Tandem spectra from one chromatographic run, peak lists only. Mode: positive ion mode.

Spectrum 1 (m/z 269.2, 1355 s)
107.9:2 154.9:20 156.0:46 214.1:5 216.3:2 224.3:2 225.9:15 252.1:100 252.9:5

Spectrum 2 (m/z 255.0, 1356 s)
87.9:100 95.0:5 130.0:20 130.8:5 137.2:7 149.1:5 171.1:6 185.2:8 195.0:6 212.2:5 213.2:5 219.2:10 225.2:9 226.2:5 234.2:6 236.0:7 237.1:40 255.1:13

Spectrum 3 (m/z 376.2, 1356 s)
213.2:33 294.4:10 308.3:17 313.9:16 316.2:10 317.0:25 319.5:12 329.2:17 330.2:12 334.3:20 335.1:39 341.5:17 354.1:41 356.1:11 357.2:49 358.3:22 359.2:16 376.1:100

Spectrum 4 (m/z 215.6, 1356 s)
108.9:13 121.0:9 127.2:12 142.8:9 145.0:7 155.0:13 157.2:7 158.7:6 169.1:9 172.1:9 173.1:24 174.0:30 175.0:6 183.1:39 184.0:11 186.9:7 197.0:37 198.1:100

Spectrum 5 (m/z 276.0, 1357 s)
151.1:12 159.1:13 165.1:28 170.0:63 217.2:15 225.3:13 230.0:36 231.2:20 233.3:10 234.1:21 235.0:100 247.3:10 255.5:17 257.2:23 258.1:75 261.3:24 267.2:19 276.2:83

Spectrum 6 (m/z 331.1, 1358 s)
99.0:4 233.3:3 235.1:2 237.0:100 247.2:3 267.1:2 275.3:3 285.5:3 295.3:11 310.7:2 313.2:22 328.5:3 331.2:17

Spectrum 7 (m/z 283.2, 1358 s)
109.1:9 134.1:15 135.1:4 149.1:2 156.1:2 197.1:41 201.3:2 209.1:100 211.0:8 223.2:6 227.1:3 242.0:4 255.2:3 262.5:3 265.3:19 266.0:4 276.5:5 283.2:6

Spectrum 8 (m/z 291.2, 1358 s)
91.1:8 131.1:10 135.1:16 193.1:27 203.2:11 213.1:12 226.1:10 230.2:7 235.1:21 236.3:9 237.4:11 248.4:12 248.9:15 250.1:8 263.2:35 263.8:7 273.1:100 291.2:49

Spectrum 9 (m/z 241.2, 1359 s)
94.9:11 109.1:23 149.3:12 151.3:15 164.9:19 173.1:10 182.1:23 186.2:8 196.1:13 198.8:8 200.2:11 204.9:20 205.4:18 208.9:14 213.2:14 223.0:100 226.0:7 241.2:80

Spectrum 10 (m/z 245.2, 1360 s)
92.9:3 109.2:3 115.8:2 143.1:4 160.7:3 175.0:2 185.0:53 187.0:11 199.0:4 202.9:100 204.2:3 213.1:19 217.0:4 227.1:40 230.2:4 231.2:4 239.2:3 245.2:9

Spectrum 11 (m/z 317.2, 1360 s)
107.0:18 121.9:24 133.2:27 175.1:24 187.6:18 199.0:23 253.2:25 255.0:48 259.3:20 270.9:36 271.4:57 275.9:53 281.3:38 287.3:18 298.8:26 299.3:100 302.1:24 317.3:53

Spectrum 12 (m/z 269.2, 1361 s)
97.2:2 106.9:18 155.0:45 163.0:2 186.9:2 211.0:3 227.0:2 233.3:3 251.0:100

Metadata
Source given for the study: sea water
Instrument: TSQ Vantage (Thermo Scientific)
Setting: coastal bay, surface water
Method: reverse phase LC, TSQ Vantage SRM, ESI
Material: surface seawater
Data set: MetaboLights MTBLS293 - GNPS Metabolites from surface seawater collected in Narragansett Bay
